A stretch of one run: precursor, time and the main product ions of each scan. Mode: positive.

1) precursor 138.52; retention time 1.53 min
mz_array = [76.9988, 77.9967, 78.9503, 78.9951, 79.0218, 79.9494, 86.0040, 87.0020, 88.0005, 95.0094, 96.0073, 97.9600, 99.0117, 99.9910, 100.9876, 107.0003, 107.9980, 108.0168, 108.9967, 109.0103, 109.0154, 109.9928, 114.9712, 115.9703, 116.0055, 117.0033, 118.0018, 121.0286, 125.0110, 126.0077, 131.0070]
intensity_array = [15, 9, 5, 6, 8, 11, 29, 15, 14, 6, 5, 5, 10, 5, 7, 32, 51, 66, 27, 6, 13, 15, 16, 32, 53, 100, 51, 7, 4, 6, 9]

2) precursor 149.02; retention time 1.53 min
mz_array = [79.0219, 80.9456, 98.9557, 108.0166, 115.9702, 116.9663, 118.9903, 121.0284, 131.9528, 146.9588, 149.0232]
intensity_array = [6, 16, 8, 6, 6, 86, 8, 13, 4, 6, 100]

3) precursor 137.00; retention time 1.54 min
mz_array = [76.9988, 86.0041, 95.0092, 107.0003, 116.0055, 125.0106]
intensity_array = [13, 24, 5, 40, 100, 6]

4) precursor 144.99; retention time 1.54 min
mz_array = [79.0218, 105.9813, 114.9864, 116.9095, 122.0194, 123.9916, 134.9198]
intensity_array = [96, 5, 73, 7, 11, 100, 46]

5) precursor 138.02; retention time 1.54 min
mz_array = [76.9988, 77.9966, 78.9504, 86.0041, 87.0020, 95.0093, 99.0113, 99.9898, 107.0003, 107.9980, 108.0168, 108.9951, 109.9928, 114.9711, 116.0055, 117.0032, 125.0105, 126.0083, 138.0180]
intensity_array = [16, 8, 5, 31, 15, 7, 8, 5, 21, 35, 50, 16, 5, 15, 62, 100, 5, 9, 4]

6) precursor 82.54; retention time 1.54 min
mz_array = [75.0708, 80.0351, 80.0587]
intensity_array = [48, 100, 58]

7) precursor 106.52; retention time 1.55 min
mz_array = [76.9989, 79.0218, 79.0548, 86.0041, 95.0093]
intensity_array = [45, 9, 17, 100, 23]

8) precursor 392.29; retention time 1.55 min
mz_array = [149.0233, 150.0266, 271.9753, 331.9801]
intensity_array = [100, 46, 4, 13]

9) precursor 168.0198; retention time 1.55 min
mz_array = [78.0140, 79.0218, 99.0115, 108.0168, 129.0129, 131.0071, 134.9562, 138.0181, 144.9876, 150.0912, 150.9510]
intensity_array = [12, 6, 7, 60, 17, 7, 5, 100, 5, 4, 6]

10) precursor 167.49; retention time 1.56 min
mz_array = [78.0140, 79.0218, 99.0115, 108.0168, 114.9864, 123.9915, 129.0129, 134.9199, 134.9561, 138.0181, 144.9878, 150.9511, 152.9669]
intensity_array = [50, 20, 12, 68, 10, 10, 26, 9, 23, 100, 32, 32, 7]

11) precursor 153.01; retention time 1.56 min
mz_array = [79.0218, 95.0496, 101.0137, 107.0858, 109.0111, 109.1014, 114.0034, 118.0162, 123.0084, 132.0136, 135.1168, 141.0157, 150.9509]
intensity_array = [80, 4, 16, 5, 45, 4, 5, 15, 100, 8, 4, 9, 36]

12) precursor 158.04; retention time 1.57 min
mz_array = [79.0218, 80.0210, 80.0251, 86.0040, 97.0081, 97.9948, 106.9923, 107.0003, 107.9979, 116.0054, 117.0032, 125.0025, 125.0107, 146.0070]
intensity_array = [100, 19, 62, 4, 6, 5, 21, 53, 10, 96, 15, 18, 8, 6]

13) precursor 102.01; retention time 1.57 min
mz_array = [78.9977, 83.0102, 84.0528, 88.0004, 89.9986, 90.0244, 97.0081]
intensity_array = [18, 30, 27, 22, 13, 22, 100]

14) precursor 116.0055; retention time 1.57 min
mz_array = [75.0267, 76.9988, 79.0218, 86.0040, 93.0371, 95.0091, 107.0001, 108.9945, 116.0054]
intensity_array = [55, 57, 5, 100, 42, 27, 40, 4, 94]

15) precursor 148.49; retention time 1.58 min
mz_array = [79.0218, 79.9494, 80.9456, 98.9558, 114.9710, 115.9702, 116.9663, 118.0019, 118.9904, 121.0286, 131.9529, 146.9588]
intensity_array = [10, 5, 21, 12, 10, 13, 100, 10, 12, 12, 4, 14]

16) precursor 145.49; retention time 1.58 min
mz_array = [76.9988, 79.0218, 86.0041, 97.9951, 107.0003, 114.9864, 116.0054, 122.0193, 123.9915, 125.0105, 134.9197]
intensity_array = [5, 38, 8, 5, 55, 36, 100, 4, 28, 6, 17]

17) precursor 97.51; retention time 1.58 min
mz_array = [76.9989, 79.0218, 86.0041, 95.0093]
intensity_array = [51, 9, 100, 21]

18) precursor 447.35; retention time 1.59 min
mz_array = [246.9941, 265.0047, 267.0020, 290.9803, 306.9976, 308.9940, 325.0078, 327.0048, 361.0240]
intensity_array = [15, 18, 7, 12, 100, 87, 47, 49, 4]

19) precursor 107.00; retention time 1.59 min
mz_array = [76.9989, 79.0218, 79.0548, 86.0041, 95.0092, 107.0000]
intensity_array = [45, 8, 27, 100, 21, 4]

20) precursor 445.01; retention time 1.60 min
mz_array = [246.9948, 265.0050, 288.9865, 306.9978, 325.0085]
intensity_array = [9, 11, 10, 100, 45]

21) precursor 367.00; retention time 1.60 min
mz_array = [246.9945, 265.0050, 288.9863, 306.9978, 325.0081]
intensity_array = [36, 42, 9, 100, 37]

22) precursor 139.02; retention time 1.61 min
mz_array = [78.9952, 79.0218, 79.9494, 86.0041, 87.0020, 88.0005, 93.0703, 97.0063, 97.9598, 99.9912, 100.0098, 107.0001, 107.9980, 108.0167, 108.9965, 109.0103, 109.0153, 109.9927, 115.9702, 116.0054, 117.0033, 118.0018, 121.0285, 127.0069, 131.0072]
intensity_array = [8, 14, 23, 7, 5, 25, 4, 5, 8, 9, 5, 9, 14, 12, 42, 12, 28, 8, 73, 15, 22, 100, 25, 6, 8]

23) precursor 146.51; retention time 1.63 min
mz_array = [76.9988, 79.0217, 86.0040, 87.0445, 97.9950, 107.0002, 107.9978, 116.0054, 117.0030, 125.0106, 137.0116]
intensity_array = [5, 6, 9, 11, 6, 53, 6, 100, 8, 7, 4]

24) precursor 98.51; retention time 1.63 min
mz_array = [76.9988, 79.0218, 80.9456, 81.0704, 86.0041, 87.0057, 95.0093]
intensity_array = [49, 9, 5, 6, 100, 6, 21]

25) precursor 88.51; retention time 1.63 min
mz_array = [76.9989, 79.0218, 86.0040]
intensity_array = [49, 9, 100]

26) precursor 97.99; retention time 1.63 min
mz_array = [76.9988, 79.0218, 86.0041, 95.0093]
intensity_array = [48, 9, 100, 20]

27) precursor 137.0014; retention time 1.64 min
mz_array = [76.9988, 86.0041, 95.0092, 107.0002, 116.0054, 125.0106]
intensity_array = [12, 26, 5, 36, 100, 7]

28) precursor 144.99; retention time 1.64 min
mz_array = [79.0218, 90.9482, 105.9809, 114.9864, 116.9095, 121.9663, 122.0193, 123.9915, 134.9198]
intensity_array = [100, 4, 4, 84, 8, 4, 17, 98, 52]

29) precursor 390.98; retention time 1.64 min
mz_array = [149.0233, 167.0338, 270.9748, 330.9781]
intensity_array = [100, 6, 10, 18]

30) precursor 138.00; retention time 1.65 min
mz_array = [76.9988, 77.9968, 78.9503, 79.0217, 86.0041, 87.0019, 95.0092, 98.9928, 99.0115, 99.9898, 107.0003, 107.9980, 108.0168, 108.9951, 114.9711, 116.0055, 117.0032, 118.0001, 126.0085]
intensity_array = [19, 6, 8, 5, 40, 14, 7, 5, 12, 10, 36, 56, 73, 25, 26, 76, 100, 5, 6]

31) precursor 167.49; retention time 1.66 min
mz_array = [78.0140, 79.0218, 90.9481, 99.0114, 108.0168, 114.9864, 123.9917, 129.0128, 134.9201, 134.9561, 138.0181, 144.9878, 150.9510, 152.9666, 157.0111]
intensity_array = [57, 27, 4, 11, 81, 11, 10, 22, 8, 29, 100, 41, 40, 6, 5]

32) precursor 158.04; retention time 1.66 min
mz_array = [79.0218, 80.0210, 80.0252, 86.0041, 97.0080, 97.9949, 106.9923, 107.0002, 107.9980, 116.0054, 117.0033, 125.0026, 125.0108]
intensity_array = [85, 19, 53, 7, 6, 8, 18, 43, 7, 100, 16, 21, 4]

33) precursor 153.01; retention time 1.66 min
mz_array = [79.0218, 93.0703, 95.0496, 95.0861, 97.0653, 101.0139, 107.0858, 109.0111, 114.0029, 118.0161, 121.0285, 123.0084, 132.0137, 139.0003, 141.0161, 150.9509]
intensity_array = [69, 4, 5, 4, 5, 15, 5, 40, 6, 10, 5, 100, 10, 4, 8, 30]

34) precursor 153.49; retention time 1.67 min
mz_array = [79.0218, 97.0651, 101.0138, 109.0109, 118.0163, 123.0083, 124.0063, 130.9819, 137.0597, 150.9509]
intensity_array = [100, 5, 10, 30, 6, 54, 7, 25, 5, 45]

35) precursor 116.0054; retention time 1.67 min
mz_array = [75.0266, 76.9988, 79.0218, 86.0041, 93.0371, 95.0092, 107.0002, 116.0054]
intensity_array = [44, 46, 11, 100, 31, 20, 37, 92]

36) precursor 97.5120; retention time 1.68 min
mz_array = [76.9989, 79.0218, 86.0041, 95.0093]
intensity_array = [46, 9, 100, 24]

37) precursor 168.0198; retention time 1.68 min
mz_array = [78.0140, 79.0216, 99.0115, 108.0168, 129.0130, 131.0070, 134.9201, 134.9562, 138.0181, 144.9878, 150.0907, 150.9509]
intensity_array = [11, 6, 11, 69, 26, 9, 4, 5, 100, 5, 5, 8]

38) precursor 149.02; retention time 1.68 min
mz_array = [79.0217, 80.9456, 98.9558, 108.0166, 115.9701, 116.9663, 118.9905, 121.0286, 131.9533, 138.0179, 139.0086, 146.9587, 149.0232]
intensity_array = [4, 11, 6, 8, 6, 58, 5, 13, 3, 4, 3, 3, 100]

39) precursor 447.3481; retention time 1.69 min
mz_array = [246.9946, 265.0045, 267.0016, 288.9872, 290.9825, 306.9977, 308.0013, 308.9945, 325.0085, 327.0053]
intensity_array = [8, 25, 4, 8, 6, 99, 5, 100, 38, 36]

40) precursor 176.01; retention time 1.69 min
mz_array = [107.0003, 116.0055, 125.0106, 137.0016, 146.0069]
intensity_array = [33, 100, 10, 6, 12]

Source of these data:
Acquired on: Q Exactive
Preparation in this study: 137 standards mixed equimolar at 10 uM, serial 1:10 dilutions to 100 pM; analysed on a Q Exactive, injected in triplicate on different days.
Run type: standard
Material: mixture of 137 standard compounds
Method: Q Exactive
Dose: 10 uM
Project: 137 Standarts QE No Background
MassIVE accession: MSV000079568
